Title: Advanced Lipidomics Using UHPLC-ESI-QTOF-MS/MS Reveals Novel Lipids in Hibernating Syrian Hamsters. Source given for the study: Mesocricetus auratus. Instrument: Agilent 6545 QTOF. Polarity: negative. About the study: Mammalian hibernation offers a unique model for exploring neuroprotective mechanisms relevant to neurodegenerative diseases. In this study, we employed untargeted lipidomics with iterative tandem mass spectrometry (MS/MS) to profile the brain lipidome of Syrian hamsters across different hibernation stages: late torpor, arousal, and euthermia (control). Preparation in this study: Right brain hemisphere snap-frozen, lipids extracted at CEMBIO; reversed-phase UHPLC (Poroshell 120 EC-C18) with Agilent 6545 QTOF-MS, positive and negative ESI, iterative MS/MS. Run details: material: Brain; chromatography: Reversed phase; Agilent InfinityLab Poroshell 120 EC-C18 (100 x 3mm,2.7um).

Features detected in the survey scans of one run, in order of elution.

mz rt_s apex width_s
624.560 679 2.2e6 7
648.568 679 4.0e3 6
678.529 680 8.3e4 7
651.555 680 1.1e4 7
848.807 680 9.0e3 7
600.513 680 1.5e5 6
564.537 680 1.3e5 6
820.776 680 7.5e3 6
649.556 680 7.0e3 7
680.535 680 5.7e3 8
817.644 683 2.7e4 5
899.646 683 6.7e3 6
675.520 684 6.8e3 6
820.608 685 8.9e4 5
902.610 685 2.2e4 5
984.613 685 8.3e3 6
894.634 685 5.2e3 4
796.630 686 2.9e4 4
832.607 686 5.4e3 4
856.651 686 5.9e3 5
859.626 687 5.8e3 4
822.645 687 3.2e4 5
882.666 687 6.3e3 5
858.624 688 4.9e3 5
814.641 689 5.0e4 4
754.620 689 1.1e4 4
817.618 689 1.0e4 5
790.596 689 9.5e3 4
928.626 691 4.1e4 7
840.656 691 1.6e4 4
846.624 691 2.0e5 6
650.573 691 1.3e5 4
906.635 691 6.2e4 4
794.570 691 1.9e4 4
590.551 691 4.4e3 5
816.608 691 4.4e3 3
988.636 691 4.1e3 4
817.579 691 3.9e3 15
465.307 691 8.3e3 38
704.544 691 5.7e3 5
718.538 691 4.6e3 4
1092.630 691 4.5e3 9
1010.628 692 1.2e4 8
653.547 692 8.4e3 6
529.462 693 1.6e4 6
816.576 693 7.1e3 17
626.528 693 4.8e3 5
842.591 694 5.5e3 17
872.638 694 8.2e3 5
423.420 694 1.0e4 9
772.631 695 8.9e4 4
832.651 695 2.3e4 4
744.555 696 7.2e4 5
835.626 696 2.6e4 4
808.607 696 2.4e4 4
826.557 696 1.2e4 5
851.591 696 8.4e3 4
914.654 696 6.7e3 4
459.326 696 5.2e3 29
886.623 696 4.8e3 4
775.596 696 1.7e4 4
908.560 696 5.3e3 5
890.641 697 2.3e5 3
798.646 697 3.1e4 6
861.642 697 1.0e4 9
834.623 697 9.8e3 8
858.664 697 9.2e3 5
916.655 697 7.7e3 4
972.641 697 5.2e3 5
626.573 698 6.3e4 4
866.672 698 1.7e4 5
770.570 698 1.4e4 5
869.647 698 7.5e3 4
629.547 698 7.0e3 5
852.646 698 4.9e3 5
752.558 698 4.6e3 6
283.264 699 1.2e5 50
810.647 699 8.5e4 5
784.631 699 3.7e4 4
873.642 699 2.6e4 5
870.664 699 2.0e4 6
848.626 699 1.5e4 5
820.607 699 1.1e4 3
844.649 699 8.9e3 5
78.966 699 6.4e3 139
952.670 699 5.8e3 5
924.639 699 4.5e3 4
801.610 700 3.0e4 4
256.236 700 1.2e4 419
804.584 700 9.8e3 4
777.564 700 5.1e3 6
908.651 701 4.6e4 4
98.972 701 2.6e4 143
468.305 701 1.3e4 45
816.657 702 7.3e4 5
638.573 702 5.0e4 5
792.612 702 2.2e4 5
756.635 702 1.5e4 5
623.573 702 1.3e4 5
641.547 702 1.0e4 5
824.661 702 8.4e3 5
842.670 703 1.6e4 3
820.634 703 1.5e4 4
898.659 703 5.6e3 5
410.279 703 5.1e3 82
920.647 703 4.2e3 4
892.656 704 1.1e5 4
61.989 704 5.2e3 17
469.303 704 4.2e3 44
817.603 706 1.7e4 4
820.580 706 5.9e3 4
529.464 707 1.2e6 5
778.576 707 3.1e4 4
843.619 707 2.0e4 5
141.017 707 1.5e4 16
854.672 707 1.3e4 4
860.578 707 6.2e3 4
830.627 707 5.2e3 5
118.924 707 4.4e3 15
819.575 707 4.4e3 4
409.277 708 1.8e4 113
702.543 708 5.9e3 3
868.686 708 4.1e3 4
467.303 709 4.0e4 44
810.563 709 2.0e4 4
786.646 709 1.7e4 3
407.281 709 8.9e3 41
849.641 709 8.1e3 3
892.565 709 8.0e3 3
664.588 709 5.8e3 5
728.561 710 1.5e5 4
727.552 710 1.7e4 4
812.661 710 8.0e3 4
824.664 711 1.3e6 5
798.648 711 6.7e5 4
884.685 711 3.1e5 4
887.660 711 1.6e5 5
858.669 711 1.6e5 5
861.643 711 1.3e5 5
834.623 711 3.6e4 5
754.575 711 3.5e4 5
938.655 711 2.8e4 5
627.520 711 2.1e4 4
1650.330 711 2.0e4 3
912.639 711 1.3e4 4
1580.243 711 1.3e4 3
984.644 711 1.0e4 5
956.614 711 7.7e3 5
958.627 711 6.2e3 5
1108.932 711 4.9e3 4
860.642 712 8.1e4 5
966.686 712 4.0e4 5
940.669 712 2.4e4 5
906.664 712 1.7e4 5
880.649 712 7.5e3 4
1048.688 712 6.9e3 6
653.537 713 2.4e5 4
59.014 713 1.5e4 6
836.578 713 4.5e3 7
988.667 713 4.1e3 5
703.553 714 1.6e5 4
479.323 714 6.3e4 25
579.394 714 2.7e4 22
656.566 714 2.6e4 3
706.560 714 2.0e4 4
281.248 714 9.2e3 21
629.547 714 8.9e3 3
437.436 714 8.8e3 6
521.368 714 7.6e3 31
630.543 714 7.2e3 3
507.354 714 5.0e3 29
652.590 715 6.6e5 4
678.604 715 9.3e4 5
950.691 715 4.8e4 3
679.552 715 2.9e4 5
592.567 715 2.0e4 4
1032.693 715 9.9e3 3
868.690 716 7.4e5 4
808.668 716 1.6e5 4
844.645 716 6.4e4 4
842.673 716 5.1e4 4
922.659 716 1.9e4 4
953.694 716 1.4e4 4
782.650 716 1.1e4 4
818.627 716 4.6e3 4
1035.697 716 4.0e3 4
527.447 717 1.6e4 4
800.663 718 5.1e5 4
826.679 718 1.8e5 4
860.684 718 1.5e5 4
863.659 718 1.0e5 4
704.620 718 9.3e4 4
836.639 718 5.2e4 4
886.699 718 5.1e4 4
889.673 718 3.1e4 4
942.686 718 3.0e4 4
803.626 718 2.7e4 4
862.655 718 2.1e4 4
914.654 718 1.5e4 4
968.697 718 1.1e4 11
